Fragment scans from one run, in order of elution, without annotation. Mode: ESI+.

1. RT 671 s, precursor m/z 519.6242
mz=517.493 int=53
mz=517.362 int=48
mz=516.495 int=100
mz=482.412 int=55
mz=445.467 int=48
mz=441.415 int=84
mz=431.016 int=56
mz=407.341 int=48
mz=387.438 int=64
mz=364.111 int=61
mz=307.231 int=67
mz=286.006 int=51
mz=285.151 int=76
mz=263.198 int=51
mz=260.975 int=57
mz=253.123 int=63
mz=241.282 int=49
mz=235.270 int=49
mz=231.252 int=59
mz=227.008 int=68
mz=202.915 int=51
mz=146.148 int=55

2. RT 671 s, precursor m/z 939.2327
mz=703.036 int=15
mz=635.052 int=12
mz=614.408 int=12
mz=573.335 int=11
mz=554.363 int=14
mz=538.366 int=10
mz=535.407 int=10
mz=533.364 int=10
mz=510.664 int=11
mz=431.021 int=21
mz=423.309 int=10
mz=365.045 int=11
mz=363.017 int=19
mz=300.974 int=11
mz=277.253 int=11
mz=257.000 int=9
mz=228.008 int=12
mz=227.038 int=9
mz=227.009 int=100
mz=159.007 int=10
mz=138.015 int=13
mz=133.019 int=10

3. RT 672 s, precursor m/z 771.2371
mz=728.861 int=14
mz=727.859 int=18
mz=635.199 int=20
mz=568.179 int=16
mz=567.184 int=47
mz=559.567 int=10
mz=545.839 int=8
mz=504.475 int=9
mz=500.161 int=13
mz=499.160 int=29
mz=432.191 int=11
mz=431.135 int=26
mz=379.095 int=8
mz=372.821 int=8
mz=364.133 int=11
mz=363.112 int=15
mz=303.298 int=9
mz=235.252 int=8
mz=227.068 int=100
mz=159.046 int=22
mz=135.070 int=10
mz=133.920 int=10

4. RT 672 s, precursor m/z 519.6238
mz=517.848 int=49
mz=517.657 int=100
mz=516.617 int=47
mz=503.563 int=50
mz=496.474 int=85
mz=473.569 int=46
mz=394.371 int=50
mz=385.383 int=67
mz=372.007 int=74
mz=363.110 int=81
mz=354.034 int=54
mz=331.012 int=51
mz=296.265 int=47
mz=290.270 int=81
mz=246.073 int=46
mz=232.246 int=73
mz=227.069 int=63
mz=211.205 int=45
mz=208.242 int=51
mz=188.014 int=58
mz=159.050 int=47
mz=88.970 int=67

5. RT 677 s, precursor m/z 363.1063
mz=361.409 int=3
mz=360.414 int=3
mz=360.235 int=3
mz=322.102 int=4
mz=319.372 int=3
mz=296.233 int=3
mz=271.325 int=3
mz=267.230 int=3
mz=251.002 int=3
mz=235.251 int=3
mz=229.075 int=3
mz=228.074 int=6
mz=227.124 int=4
mz=227.067 int=94
mz=222.021 int=3
mz=208.178 int=3
mz=207.201 int=3
mz=160.047 int=6
mz=159.044 int=100
mz=157.063 int=4
mz=112.060 int=3
mz=91.020 int=4

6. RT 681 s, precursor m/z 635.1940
mz=632.752 int=8
mz=576.590 int=10
mz=567.181 int=9
mz=559.549 int=8
mz=503.433 int=8
mz=499.165 int=18
mz=432.137 int=14
mz=431.180 int=8
mz=431.137 int=60
mz=429.155 int=8
mz=406.987 int=8
mz=364.118 int=16
mz=363.111 int=100
mz=315.218 int=7
mz=308.113 int=10
mz=296.096 int=8
mz=295.094 int=8
mz=282.255 int=11
mz=227.068 int=96
mz=160.050 int=7
mz=159.045 int=49
mz=159.020 int=8

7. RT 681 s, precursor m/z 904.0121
mz=904.020 int=37
mz=902.047 int=16
mz=839.949 int=26
mz=827.705 int=13
mz=771.248 int=26
mz=704.234 int=15
mz=703.225 int=20
mz=635.205 int=13
mz=629.571 int=16
mz=628.577 int=14
mz=627.572 int=39
mz=610.558 int=19
mz=609.565 int=14
mz=607.571 int=12
mz=583.564 int=15
mz=567.170 int=21
mz=540.510 int=25
mz=499.151 int=29
mz=431.136 int=15
mz=363.114 int=35
mz=227.068 int=100
mz=159.047 int=20

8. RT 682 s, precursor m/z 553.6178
mz=552.112 int=4
mz=551.916 int=7
mz=551.807 int=4
mz=551.634 int=10
mz=551.323 int=4
mz=550.990 int=3
mz=550.916 int=8
mz=544.159 int=3
mz=516.555 int=3
mz=508.806 int=17
mz=500.543 int=4
mz=499.540 int=9
mz=498.604 int=4
mz=498.539 int=31
mz=497.597 int=5
mz=497.537 int=100
mz=465.483 int=3
mz=442.450 int=4
mz=441.445 int=13
mz=363.115 int=6
mz=227.068 int=3
mz=159.043 int=3

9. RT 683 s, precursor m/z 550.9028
mz=550.907 int=51
mz=548.835 int=9
mz=548.659 int=9
mz=547.629 int=13
mz=515.570 int=11
mz=509.810 int=9
mz=508.808 int=26
mz=508.755 int=9
mz=504.544 int=11
mz=498.540 int=40
mz=497.537 int=100
mz=493.815 int=9
mz=481.507 int=20
mz=464.751 int=9
mz=441.441 int=9
mz=347.134 int=11
mz=281.215 int=10
mz=255.282 int=12
mz=244.053 int=8
mz=227.063 int=9
mz=181.078 int=9
mz=159.049 int=11

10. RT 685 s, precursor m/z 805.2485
mz=802.120 int=9
mz=801.985 int=15
mz=716.170 int=9
mz=636.194 int=10
mz=635.203 int=21
mz=599.667 int=11
mz=567.184 int=21
mz=510.574 int=10
mz=499.151 int=19
mz=470.186 int=8
mz=431.137 int=27
mz=401.120 int=11
mz=365.130 int=9
mz=363.104 int=21
mz=347.353 int=8
mz=301.372 int=9
mz=297.140 int=9
mz=295.098 int=9
mz=227.066 int=100
mz=217.036 int=12
mz=159.045 int=22
mz=145.145 int=11

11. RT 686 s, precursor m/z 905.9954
mz=904.022 int=43
mz=888.006 int=16
mz=840.920 int=20
mz=839.930 int=15
mz=771.247 int=20
mz=667.654 int=18
mz=635.208 int=44
mz=625.587 int=14
mz=609.551 int=24
mz=608.567 int=14
mz=607.568 int=20
mz=583.557 int=15
mz=567.580 int=17
mz=567.517 int=26
mz=567.180 int=21
mz=566.572 int=15
mz=540.517 int=29
mz=499.159 int=19
mz=431.130 int=30
mz=363.112 int=45
mz=227.067 int=100
mz=159.047 int=18

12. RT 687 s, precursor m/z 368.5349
mz=366.327 int=64
mz=329.152 int=73
mz=309.955 int=52
mz=302.372 int=66
mz=302.230 int=70
mz=301.359 int=71
mz=272.253 int=77
mz=253.011 int=54
mz=245.236 int=68
mz=190.997 int=80
mz=189.188 int=71
mz=181.143 int=100
mz=133.062 int=68
mz=123.082 int=64

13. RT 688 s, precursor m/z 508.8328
mz=506.688 int=81
mz=505.538 int=63
mz=473.078 int=69
mz=462.264 int=63
mz=441.269 int=57
mz=440.250 int=69
mz=439.264 int=100
mz=373.270 int=60
mz=371.268 int=75
mz=363.013 int=66
mz=357.695 int=72
mz=295.284 int=57
mz=289.263 int=62
mz=283.333 int=59
mz=268.210 int=59
mz=251.183 int=62
mz=247.870 int=62
mz=227.013 int=65
mz=213.097 int=57
mz=201.004 int=72
mz=188.156 int=69
mz=159.002 int=66

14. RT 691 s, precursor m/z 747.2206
mz=745.558 int=31
mz=744.838 int=54
mz=743.676 int=35
mz=711.397 int=70
mz=709.472 int=35
mz=709.383 int=100
mz=705.502 int=58
mz=610.714 int=34
mz=534.661 int=31
mz=513.008 int=38
mz=447.900 int=33
mz=387.201 int=32
mz=373.938 int=33
mz=297.101 int=37
mz=294.750 int=50
mz=282.126 int=32
mz=270.848 int=41
mz=270.324 int=32
mz=226.951 int=99
mz=201.948 int=33
mz=200.943 int=62
mz=111.042 int=37

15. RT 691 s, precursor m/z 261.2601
mz=259.183 int=26
mz=259.083 int=59
mz=248.201 int=26
mz=206.176 int=33
mz=181.031 int=100
mz=166.212 int=35

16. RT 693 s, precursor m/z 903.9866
mz=902.020 int=23
mz=771.249 int=33
mz=668.659 int=55
mz=667.653 int=86
mz=649.642 int=47
mz=635.200 int=35
mz=625.590 int=23
mz=623.646 int=42
mz=608.574 int=31
mz=607.568 int=49
mz=593.593 int=32
mz=568.576 int=39
mz=567.185 int=21
mz=566.581 int=65
mz=549.567 int=25
mz=547.515 int=24
mz=499.158 int=22
mz=431.132 int=44
mz=363.109 int=49
mz=295.088 int=29
mz=227.067 int=100
mz=159.046 int=23

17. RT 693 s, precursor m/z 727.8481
mz=727.858 int=99
mz=724.343 int=9
mz=687.792 int=19
mz=686.788 int=32
mz=685.788 int=100
mz=640.767 int=8
mz=590.159 int=10
mz=501.549 int=10
mz=431.131 int=9
mz=423.107 int=8
mz=397.033 int=11
mz=373.365 int=8
mz=331.409 int=8
mz=321.070 int=8
mz=321.034 int=15
mz=316.384 int=9
mz=243.298 int=8
mz=233.289 int=9
mz=227.066 int=26
mz=225.187 int=10
mz=201.063 int=10
mz=159.044 int=8

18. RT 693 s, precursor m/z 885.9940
mz=884.209 int=31
mz=884.056 int=35
mz=883.988 int=59
mz=832.244 int=30
mz=720.222 int=34
mz=635.602 int=27
mz=629.237 int=32
mz=610.590 int=75
mz=609.580 int=81
mz=608.561 int=35
mz=599.152 int=32
mz=598.226 int=27
mz=592.580 int=55
mz=591.581 int=48
mz=591.560 int=36
mz=567.174 int=28
mz=536.549 int=32
mz=516.180 int=36
mz=487.497 int=26
mz=431.133 int=35
mz=227.070 int=100
mz=159.047 int=56

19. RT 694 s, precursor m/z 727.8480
mz=725.701 int=9
mz=687.624 int=12
mz=686.614 int=41
mz=685.610 int=100
mz=660.959 int=12
mz=651.013 int=7
mz=650.637 int=7
mz=636.061 int=7
mz=599.737 int=7
mz=567.060 int=7
mz=557.425 int=7
mz=530.998 int=8
mz=529.646 int=6
mz=524.955 int=8
mz=431.016 int=8
mz=422.984 int=6
mz=363.020 int=10
mz=320.945 int=9
mz=298.988 int=7
mz=228.010 int=6
mz=227.007 int=22
mz=159.001 int=16

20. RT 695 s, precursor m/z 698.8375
mz=696.826 int=8
mz=669.626 int=8
mz=620.726 int=8
mz=600.487 int=9
mz=599.702 int=6
mz=567.029 int=33
mz=524.956 int=7
mz=512.594 int=6
mz=499.027 int=15
mz=491.000 int=11
mz=463.366 int=7
mz=448.035 int=7
mz=431.022 int=43
mz=429.776 int=6
mz=427.021 int=8
mz=363.022 int=20
mz=357.995 int=8
mz=295.011 int=8
mz=227.007 int=100
mz=201.005 int=7
mz=186.216 int=8
mz=159.006 int=17

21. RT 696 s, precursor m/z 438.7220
mz=436.373 int=57
mz=435.239 int=57
mz=426.919 int=56
mz=423.697 int=43
mz=371.157 int=83
mz=334.879 int=53
mz=329.236 int=48
mz=295.781 int=47
mz=286.126 int=44
mz=242.283 int=49
mz=241.277 int=53
mz=239.140 int=64
mz=215.254 int=54
mz=214.254 int=100
mz=164.920 int=44
mz=107.908 int=52

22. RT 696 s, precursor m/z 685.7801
mz=683.619 int=52
mz=683.438 int=42
mz=683.316 int=29
mz=669.206 int=27
mz=626.852 int=28
mz=583.261 int=26
mz=560.235 int=25
mz=537.922 int=32
mz=531.765 int=27
mz=529.826 int=26
mz=497.261 int=28
mz=430.908 int=27
mz=412.841 int=27
mz=378.897 int=30
mz=345.233 int=26
mz=272.194 int=26
mz=226.947 int=100
mz=197.983 int=24
mz=181.933 int=33
mz=158.963 int=53
mz=147.088 int=29
mz=133.984 int=31

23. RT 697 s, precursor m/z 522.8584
mz=520.941 int=39
mz=520.712 int=100
mz=519.687 int=34
mz=519.487 int=35
mz=493.670 int=33
mz=489.425 int=39
mz=470.941 int=35
mz=456.965 int=37
mz=431.024 int=59
mz=415.727 int=40
mz=388.954 int=65
mz=385.265 int=34
mz=329.323 int=33
mz=326.973 int=33
mz=320.947 int=66
mz=319.130 int=33
mz=281.236 int=42
mz=273.106 int=35
mz=252.938 int=50
mz=227.012 int=35
mz=194.989 int=35
mz=184.934 int=59

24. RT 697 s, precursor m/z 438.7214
mz=400.970 int=22
mz=395.086 int=28
mz=376.351 int=21
mz=373.342 int=21
mz=372.269 int=39
mz=371.259 int=100
mz=369.331 int=33
mz=355.057 int=28
mz=290.265 int=26

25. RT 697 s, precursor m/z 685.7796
mz=683.744 int=29
mz=683.692 int=30
mz=683.611 int=100
mz=659.522 int=33
mz=654.543 int=36
mz=651.106 int=33
mz=625.701 int=41
mz=622.589 int=41
mz=620.797 int=41
mz=592.794 int=33
mz=538.630 int=33
mz=499.039 int=30
mz=388.947 int=30
mz=363.018 int=31
mz=349.273 int=30
mz=271.052 int=34
mz=265.313 int=28
mz=264.044 int=29
mz=257.022 int=28
mz=252.940 int=41
mz=227.009 int=59
mz=159.008 int=39

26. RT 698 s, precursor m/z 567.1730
mz=565.669 int=6
mz=565.605 int=4
mz=564.927 int=6
mz=564.894 int=4
mz=532.628 int=9
mz=499.163 int=8
mz=466.724 int=4
mz=440.343 int=5
mz=435.137 int=6
mz=432.138 int=7
mz=431.136 int=72
mz=364.117 int=7
mz=363.114 int=94
mz=297.104 int=5
mz=296.087 int=7
mz=295.089 int=29
mz=289.256 int=5
mz=281.981 int=5
mz=228.079 int=5
mz=227.068 int=100
mz=227.004 int=7
mz=159.045 int=34

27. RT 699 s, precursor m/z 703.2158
mz=700.854 int=7
mz=700.351 int=21
mz=700.013 int=13
mz=699.857 int=13
mz=699.344 int=7
mz=670.300 int=7
mz=669.829 int=8
mz=650.209 int=9
mz=635.205 int=8
mz=614.040 int=7
mz=567.180 int=15
mz=499.157 int=20
mz=432.138 int=11
mz=431.136 int=76
mz=363.112 int=27
mz=356.129 int=7
mz=295.088 int=22
mz=228.073 int=7
mz=227.068 int=100
mz=220.931 int=9
mz=159.046 int=38
mz=91.026 int=8

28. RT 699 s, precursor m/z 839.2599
mz=832.080 int=8
mz=771.256 int=20
mz=768.785 int=8
mz=728.024 int=7
mz=705.235 int=9
mz=703.227 int=44
mz=638.257 int=8
mz=635.213 int=7
mz=567.183 int=10
mz=499.151 int=11
mz=489.134 int=7
mz=431.135 int=29
mz=421.095 int=7
mz=363.114 int=39
mz=361.411 int=8
mz=329.203 int=7
mz=295.087 int=23
mz=227.068 int=100
mz=159.044 int=17
mz=137.176 int=7
mz=136.177 int=7
mz=122.939 int=6

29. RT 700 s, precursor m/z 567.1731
mz=565.391 int=9
mz=533.503 int=7
mz=522.687 int=7
mz=499.035 int=16
mz=497.411 int=13
mz=497.108 int=7
mz=433.039 int=8
mz=432.026 int=15
mz=431.025 int=49
mz=371.265 int=7
mz=364.023 int=12
mz=363.018 int=75
mz=299.054 int=7
mz=296.013 int=10
mz=295.013 int=39
mz=250.068 int=8
mz=228.013 int=13
mz=227.011 int=100
mz=181.000 int=7
mz=160.007 int=8
mz=159.005 int=45
mz=91.008 int=7

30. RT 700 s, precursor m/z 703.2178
mz=700.672 int=12
mz=700.181 int=16
mz=699.671 int=13
mz=699.172 int=26
mz=670.644 int=8
mz=670.134 int=8
mz=635.039 int=11
mz=633.161 int=8
mz=568.049 int=12
mz=567.038 int=22
mz=499.027 int=29
mz=493.326 int=9
mz=433.033 int=13
mz=432.032 int=10
mz=431.026 int=85
mz=420.893 int=9
mz=363.020 int=41
mz=337.010 int=8
mz=291.222 int=8
mz=227.009 int=100
mz=160.007 int=10
mz=159.004 int=61

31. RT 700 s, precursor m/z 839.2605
mz=836.823 int=9
mz=771.536 int=8
mz=771.051 int=17
mz=704.044 int=13
mz=703.048 int=76
mz=636.073 int=8
mz=635.044 int=18
mz=567.039 int=20
mz=516.496 int=9
mz=502.446 int=10
mz=499.029 int=18
mz=495.711 int=9
mz=434.486 int=9
mz=431.025 int=28
mz=363.020 int=55
mz=300.229 int=8
mz=296.017 int=8
mz=295.025 int=14
mz=266.017 int=8
mz=227.009 int=100
mz=174.987 int=8
mz=159.002 int=11

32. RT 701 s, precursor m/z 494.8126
mz=492.858 int=5
mz=486.162 int=6
mz=465.783 int=6
mz=430.907 int=9
mz=399.119 int=5
mz=395.166 int=8
mz=393.088 int=6
mz=362.988 int=5
mz=362.928 int=30
mz=360.139 int=5
mz=356.978 int=5
mz=331.782 int=5
mz=295.098 int=6
mz=294.935 int=11
mz=270.318 int=12
mz=261.901 int=5
mz=243.290 int=5
mz=242.283 int=9
mz=242.244 int=10
mz=226.949 int=100
mz=158.961 int=16
mz=61.088 int=5

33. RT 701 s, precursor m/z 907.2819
mz=905.549 int=15
mz=904.542 int=17
mz=903.558 int=47
mz=839.494 int=18
mz=770.850 int=42
mz=702.870 int=17
mz=669.311 int=11
mz=668.318 int=11
mz=667.314 int=14
mz=649.303 int=23
mz=634.879 int=28
mz=631.268 int=18
mz=608.269 int=12
mz=581.218 int=18
mz=566.890 int=21
mz=566.284 int=20
mz=547.260 int=13
mz=498.899 int=13
mz=430.920 int=23
mz=362.925 int=29
mz=226.949 int=100
mz=158.960 int=24

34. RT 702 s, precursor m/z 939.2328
mz=937.613 int=11
mz=937.548 int=14
mz=839.494 int=14
mz=804.865 int=11
mz=770.858 int=19
mz=702.864 int=17
mz=660.290 int=14
mz=634.868 int=21
mz=614.255 int=12
mz=573.877 int=12
mz=556.799 int=12
mz=537.220 int=14
mz=507.157 int=11
mz=498.895 int=22
mz=449.253 int=11
mz=369.190 int=11
mz=362.926 int=31
mz=294.940 int=12
mz=270.975 int=11
mz=236.921 int=11
mz=226.949 int=100
mz=158.961 int=26

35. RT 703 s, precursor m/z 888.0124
mz=885.550 int=90
mz=871.570 int=27
mz=869.553 int=22
mz=825.506 int=18
mz=811.772 int=14
mz=664.306 int=14
mz=611.285 int=20
mz=610.280 int=59
mz=609.269 int=100
mz=608.304 int=16
mz=608.256 int=14
mz=592.264 int=46
mz=591.257 int=37
mz=583.880 int=20
mz=550.267 int=25
mz=549.247 int=14
mz=536.249 int=18
mz=498.890 int=14
mz=430.916 int=24
mz=362.925 int=21
mz=354.968 int=15
mz=226.948 int=24

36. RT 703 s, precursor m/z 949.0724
mz=946.523 int=11
mz=945.517 int=15
mz=671.299 int=13
mz=670.308 int=14
mz=668.314 int=10
mz=667.191 int=13
mz=621.265 int=10
mz=620.186 int=10
mz=591.305 int=10
mz=587.240 int=31
mz=587.137 int=11
mz=586.240 int=100
mz=585.232 int=13
mz=565.277 int=12
mz=521.215 int=10
mz=516.244 int=15
mz=490.228 int=12
mz=402.138 int=13
mz=384.005 int=10
mz=295.118 int=10
mz=226.950 int=35
mz=158.959 int=17

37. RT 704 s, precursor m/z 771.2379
mz=769.618 int=7
mz=728.495 int=11
mz=702.876 int=14
mz=699.001 int=8
mz=634.887 int=12
mz=599.155 int=8
mz=566.890 int=20
mz=566.807 int=8
mz=544.417 int=9
mz=523.476 int=7
mz=498.900 int=55
mz=430.914 int=33
mz=362.923 int=53
mz=357.294 int=8
mz=330.236 int=8
mz=301.279 int=9
mz=294.946 int=9
mz=263.119 int=7
mz=227.946 int=12
mz=226.950 int=100
mz=213.150 int=8
mz=158.963 int=33

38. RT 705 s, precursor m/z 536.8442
mz=536.839 int=45
mz=535.315 int=47
mz=534.555 int=44
mz=533.447 int=40
mz=494.523 int=61
mz=492.549 int=48
mz=467.790 int=50
mz=336.933 int=78
mz=329.965 int=41
mz=328.867 int=40
mz=285.298 int=46
mz=284.291 int=92
mz=270.314 int=100
mz=268.956 int=44
mz=265.961 int=48
mz=227.952 int=45
mz=226.951 int=91
mz=208.883 int=44
mz=199.811 int=43
mz=186.188 int=41
mz=158.962 int=43
mz=129.987 int=41

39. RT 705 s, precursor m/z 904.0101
mz=902.140 int=12
mz=840.499 int=11
mz=839.491 int=16
mz=770.839 int=16
mz=702.869 int=17
mz=667.312 int=23
mz=650.310 int=12
mz=634.871 int=16
mz=631.249 int=12
mz=629.213 int=10
mz=625.262 int=28
mz=607.266 int=12
mz=575.269 int=13
mz=566.284 int=12
mz=555.238 int=11
mz=538.265 int=12
mz=430.912 int=20
mz=362.925 int=22
mz=294.933 int=11
mz=226.950 int=100
mz=158.964 int=16
mz=90.975 int=13

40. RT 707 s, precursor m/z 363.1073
mz=361.370 int=3
mz=361.291 int=5
mz=361.087 int=4
mz=359.214 int=3
mz=355.786 int=3
mz=344.230 int=3
mz=323.231 int=3
mz=317.295 int=3
mz=294.996 int=3
mz=261.097 int=3
mz=252.952 int=3
mz=228.016 int=6
mz=227.009 int=100
mz=223.805 int=3
mz=176.794 int=3
mz=160.007 int=3
mz=159.004 int=89
mz=151.112 int=3
mz=92.938 int=3
mz=91.094 int=3
mz=91.002 int=4
mz=85.864 int=3

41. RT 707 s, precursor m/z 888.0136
mz=885.779 int=17
mz=884.808 int=8
mz=653.450 int=9
mz=611.453 int=10
mz=610.433 int=23
mz=609.430 int=100
mz=608.422 int=17
mz=593.423 int=12
mz=592.416 int=19
mz=591.412 int=22
mz=575.405 int=10
mz=566.430 int=11
mz=562.387 int=8
mz=550.392 int=16
mz=549.386 int=21
mz=548.370 int=14
mz=536.372 int=14
mz=503.379 int=8
mz=477.346 int=7
mz=431.039 int=7
mz=363.022 int=22
mz=227.011 int=29

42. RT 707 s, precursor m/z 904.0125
mz=839.721 int=10
mz=771.051 int=18
mz=703.047 int=11
mz=667.490 int=12
mz=661.479 int=10
mz=635.041 int=19
mz=631.417 int=12
mz=625.440 int=9
mz=607.406 int=13
mz=591.416 int=21
mz=583.413 int=8
mz=581.421 int=13
mz=563.396 int=8
mz=538.400 int=9
mz=531.383 int=13
mz=516.378 int=8
mz=499.030 int=10
mz=460.350 int=8
mz=431.024 int=12
mz=363.022 int=20
mz=295.017 int=8
mz=227.009 int=100

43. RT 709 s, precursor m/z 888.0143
mz=885.544 int=29
mz=869.562 int=16
mz=611.284 int=18
mz=610.343 int=16
mz=610.272 int=67
mz=609.269 int=100
mz=608.256 int=61
mz=607.263 int=16
mz=592.261 int=28
mz=591.257 int=61
mz=578.243 int=18
mz=559.230 int=23
mz=550.251 int=24
mz=549.252 int=30
mz=531.234 int=20
mz=521.254 int=17
mz=504.211 int=18
mz=503.247 int=19
mz=500.220 int=16
mz=430.910 int=17
mz=362.921 int=18
mz=226.950 int=78

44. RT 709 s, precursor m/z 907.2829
mz=905.578 int=16
mz=904.559 int=40
mz=903.569 int=38
mz=839.492 int=33
mz=838.839 int=15
mz=770.852 int=23
mz=702.869 int=15
mz=634.883 int=22
mz=631.253 int=28
mz=625.256 int=18
mz=592.262 int=28
mz=591.261 int=46
mz=581.207 int=27
mz=566.891 int=26
mz=559.239 int=18
mz=531.231 int=15
mz=498.901 int=17
mz=476.263 int=15
mz=430.912 int=29
mz=362.926 int=37
mz=226.950 int=100
mz=158.964 int=14

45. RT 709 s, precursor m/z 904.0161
mz=901.552 int=13
mz=839.478 int=14
mz=770.855 int=25
mz=702.860 int=23
mz=634.869 int=18
mz=625.259 int=13
mz=624.283 int=17
mz=592.260 int=16
mz=591.261 int=33
mz=581.207 int=13
mz=575.260 int=12
mz=566.893 int=17
mz=547.235 int=11
mz=538.251 int=10
mz=531.240 int=20
mz=498.893 int=19
mz=476.243 int=10
mz=430.913 int=19
mz=362.922 int=23
mz=227.951 int=12
mz=226.950 int=100
mz=158.964 int=11

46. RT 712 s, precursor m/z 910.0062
mz=907.557 int=16
mz=907.476 int=11
mz=906.558 int=10
mz=839.495 int=9
mz=770.855 int=18
mz=702.864 int=16
mz=677.886 int=9
mz=634.871 int=11
mz=632.262 int=23
mz=631.255 int=26
mz=614.239 int=11
mz=613.235 int=11
mz=592.267 int=15
mz=591.263 int=10
mz=583.210 int=17
mz=581.225 int=16
mz=575.254 int=12
mz=566.883 int=15
mz=430.913 int=47
mz=362.924 int=38
mz=226.949 int=100
mz=158.959 int=9

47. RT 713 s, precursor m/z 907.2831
mz=905.566 int=22
mz=904.569 int=71
mz=903.568 int=57
mz=770.849 int=46
mz=702.861 int=58
mz=668.317 int=19
mz=634.878 int=47
mz=632.260 int=20
mz=631.252 int=46
mz=592.260 int=67
mz=591.258 int=91
mz=581.214 int=18
mz=567.303 int=18
mz=566.889 int=28
mz=559.232 int=21
mz=531.237 int=29
mz=498.897 int=37
mz=430.914 int=47
mz=362.930 int=26
mz=294.935 int=23
mz=226.950 int=100
mz=158.965 int=23

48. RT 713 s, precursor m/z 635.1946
mz=633.425 int=13
mz=633.113 int=12
mz=600.065 int=6
mz=569.332 int=6
mz=566.891 int=6
mz=536.576 int=7
mz=524.951 int=6
mz=499.905 int=6
mz=498.899 int=21
mz=495.848 int=7
mz=464.520 int=8
mz=431.919 int=7
mz=430.913 int=55
mz=401.946 int=7
mz=362.926 int=65
mz=298.928 int=6
mz=294.941 int=10
mz=254.287 int=9
mz=228.953 int=7
mz=227.955 int=6
mz=226.950 int=100
mz=158.962 int=41

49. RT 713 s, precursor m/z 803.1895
mz=799.490 int=17
mz=640.925 int=11
mz=634.878 int=13
mz=596.838 int=11
mz=588.531 int=11
mz=566.881 int=21
mz=550.576 int=10
mz=498.897 int=23
mz=493.975 int=10
mz=469.340 int=10
mz=430.919 int=50
mz=362.932 int=62
mz=301.158 int=10
mz=264.943 int=10
mz=258.854 int=14
mz=242.283 int=13
mz=233.175 int=10
mz=228.959 int=12
mz=226.949 int=100
mz=174.951 int=10
mz=158.963 int=17
mz=146.114 int=15

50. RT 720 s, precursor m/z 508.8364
mz=507.324 int=100
mz=507.132 int=35
mz=505.316 int=26
mz=492.557 int=26
mz=489.351 int=28
mz=486.920 int=27
mz=442.124 int=27
mz=440.147 int=38
mz=439.151 int=47
mz=438.246 int=30
mz=423.481 int=27
mz=397.229 int=30
mz=371.159 int=43
mz=357.911 int=26
mz=329.245 int=44
mz=306.888 int=30
mz=284.292 int=28
mz=271.331 int=32
mz=268.309 int=25
mz=242.921 int=26
mz=226.950 int=45
mz=134.999 int=25

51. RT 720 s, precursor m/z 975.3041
mz=970.792 int=9
mz=907.340 int=11
mz=906.836 int=14
mz=844.756 int=11
mz=838.835 int=39
mz=770.855 int=14
mz=706.955 int=9
mz=702.864 int=44
mz=651.326 int=9
mz=631.267 int=17
mz=620.297 int=10
mz=566.884 int=21
mz=537.212 int=10
mz=517.211 int=9
mz=430.912 int=50
mz=404.907 int=9
mz=362.926 int=29
mz=294.934 int=17
mz=265.958 int=10
mz=226.950 int=100
mz=158.963 int=22
mz=136.012 int=9

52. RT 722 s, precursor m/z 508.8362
mz=506.694 int=21
mz=505.552 int=23
mz=475.428 int=21
mz=467.095 int=20
mz=458.869 int=20
mz=453.900 int=21
mz=439.983 int=20
mz=439.260 int=31
mz=438.344 int=21
mz=431.035 int=23
mz=423.380 int=20
mz=295.016 int=20
mz=274.874 int=23
mz=259.859 int=22
mz=259.202 int=22
mz=234.948 int=20
mz=227.003 int=100
mz=217.059 int=20
mz=185.934 int=20
mz=159.005 int=20
mz=125.158 int=25
mz=123.071 int=22

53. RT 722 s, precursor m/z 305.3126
mz=176.790 int=100
mz=172.136 int=80
mz=84.920 int=76

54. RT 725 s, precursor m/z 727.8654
mz=726.033 int=16
mz=725.038 int=10
mz=698.467 int=10
mz=696.427 int=10
mz=691.516 int=9
mz=686.438 int=71
mz=685.432 int=100
mz=671.430 int=11
mz=660.918 int=11
mz=652.916 int=11
mz=592.814 int=13
mz=573.703 int=10
mz=532.034 int=10
mz=524.856 int=11
mz=498.901 int=18
mz=486.827 int=10
mz=457.235 int=10
mz=430.917 int=22
mz=352.902 int=10
mz=231.203 int=10
mz=226.949 int=40
mz=122.128 int=11

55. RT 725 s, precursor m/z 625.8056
mz=622.730 int=34
mz=605.294 int=38
mz=492.546 int=55
mz=491.218 int=36
mz=488.886 int=41
mz=422.891 int=35
mz=420.873 int=42
mz=373.215 int=65
mz=352.898 int=55
mz=348.252 int=38
mz=340.356 int=100
mz=312.292 int=35
mz=311.289 int=56
mz=288.929 int=39
mz=284.798 int=34
mz=276.061 int=35
mz=268.301 int=34
mz=253.161 int=49
mz=231.070 int=38
mz=226.946 int=89
mz=216.909 int=36
mz=158.962 int=36

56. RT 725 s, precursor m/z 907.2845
mz=904.567 int=43
mz=903.556 int=33
mz=770.857 int=24
mz=702.870 int=28
mz=634.870 int=24
mz=633.231 int=47
mz=632.254 int=36
mz=631.247 int=39
mz=615.225 int=20
mz=592.263 int=18
mz=591.261 int=43
mz=589.236 int=16
mz=584.191 int=16
mz=566.302 int=20
mz=539.200 int=29
mz=532.235 int=17
mz=531.224 int=32
mz=430.907 int=18
mz=362.925 int=54
mz=294.934 int=15
mz=226.950 int=100
mz=158.961 int=18

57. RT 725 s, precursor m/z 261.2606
mz=259.117 int=51
mz=259.020 int=59
mz=258.252 int=79
mz=243.992 int=100
mz=211.183 int=68
mz=206.071 int=62
mz=190.986 int=71
mz=188.972 int=56
mz=180.984 int=79
mz=179.990 int=65
mz=178.983 int=60

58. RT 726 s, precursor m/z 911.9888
mz=909.868 int=19
mz=909.775 int=30
mz=839.034 int=19
mz=634.386 int=45
mz=633.386 int=95
mz=632.400 int=21
mz=631.404 int=23
mz=615.378 int=32
mz=613.387 int=18
mz=609.041 int=19
mz=589.389 int=21
mz=584.351 int=19
mz=583.339 int=41
mz=581.356 int=41
mz=558.354 int=35
mz=557.353 int=55
mz=540.334 int=20
mz=539.336 int=70
mz=500.021 int=24
mz=393.396 int=26
mz=363.010 int=22
mz=227.003 int=100

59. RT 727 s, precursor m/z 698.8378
mz=696.651 int=8
mz=635.041 int=18
mz=567.031 int=31
mz=565.101 int=8
mz=538.431 int=10
mz=515.492 int=9
mz=509.725 int=8
mz=499.017 int=33
mz=494.303 int=8
mz=452.094 int=8
mz=431.016 int=56
mz=375.801 int=8
mz=363.016 int=25
mz=353.082 int=8
mz=310.990 int=8
mz=295.005 int=10
mz=272.984 int=9
mz=240.190 int=7
mz=228.003 int=8
mz=227.006 int=100
mz=216.977 int=7
mz=159.001 int=24

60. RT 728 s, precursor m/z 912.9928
mz=912.983 int=91
mz=910.997 int=31
mz=871.001 int=22
mz=703.212 int=24
mz=635.180 int=20
mz=634.549 int=54
mz=633.543 int=100
mz=631.554 int=45
mz=615.518 int=22
mz=601.499 int=29
mz=591.550 int=24
mz=590.535 int=35
mz=589.522 int=27
mz=583.484 int=35
mz=558.488 int=26
mz=557.483 int=68
mz=540.470 int=32
mz=539.466 int=46
mz=537.493 int=20
mz=488.539 int=19
mz=363.106 int=30
mz=227.062 int=35

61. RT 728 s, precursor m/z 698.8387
mz=696.649 int=6
mz=682.814 int=6
mz=660.594 int=6
mz=635.185 int=17
mz=633.135 int=6
mz=629.400 int=7
mz=568.171 int=7
mz=567.166 int=23
mz=567.055 int=6
mz=519.522 int=6
mz=511.357 int=5
mz=499.142 int=14
mz=431.127 int=39
mz=363.104 int=24
mz=345.170 int=6
mz=296.088 int=5
mz=295.076 int=7
mz=227.062 int=100
mz=221.199 int=8
mz=159.041 int=17
mz=119.145 int=7
mz=91.020 int=6

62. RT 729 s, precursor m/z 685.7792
mz=683.757 int=85
mz=682.957 int=37
mz=635.197 int=33
mz=620.858 int=36
mz=617.748 int=34
mz=531.088 int=39
mz=483.124 int=40
mz=434.658 int=33
mz=431.128 int=34
mz=428.110 int=45
mz=411.054 int=39
mz=394.013 int=33
mz=376.367 int=43
mz=373.450 int=40
mz=343.295 int=75
mz=309.341 int=39
mz=255.236 int=44
mz=243.791 int=35
mz=243.241 int=33
mz=228.065 int=34
mz=227.057 int=100
mz=151.158 int=35

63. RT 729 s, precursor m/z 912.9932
mz=910.987 int=77
mz=910.004 int=36
mz=634.542 int=27
mz=633.538 int=96
mz=631.555 int=41
mz=615.526 int=39
mz=613.570 int=23
mz=589.530 int=41
mz=587.550 int=23
mz=584.478 int=23
mz=583.480 int=27
mz=573.483 int=34
mz=570.503 int=22
mz=558.487 int=28
mz=551.427 int=22
mz=540.467 int=34
mz=539.476 int=73
mz=435.098 int=23
mz=431.123 int=47
mz=363.099 int=26
mz=266.103 int=24
mz=227.061 int=100

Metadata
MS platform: maXis
This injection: run type: blank; method: LC-ESI-qToF MS/MS, maXis
Study: Cyanobacteria
Repository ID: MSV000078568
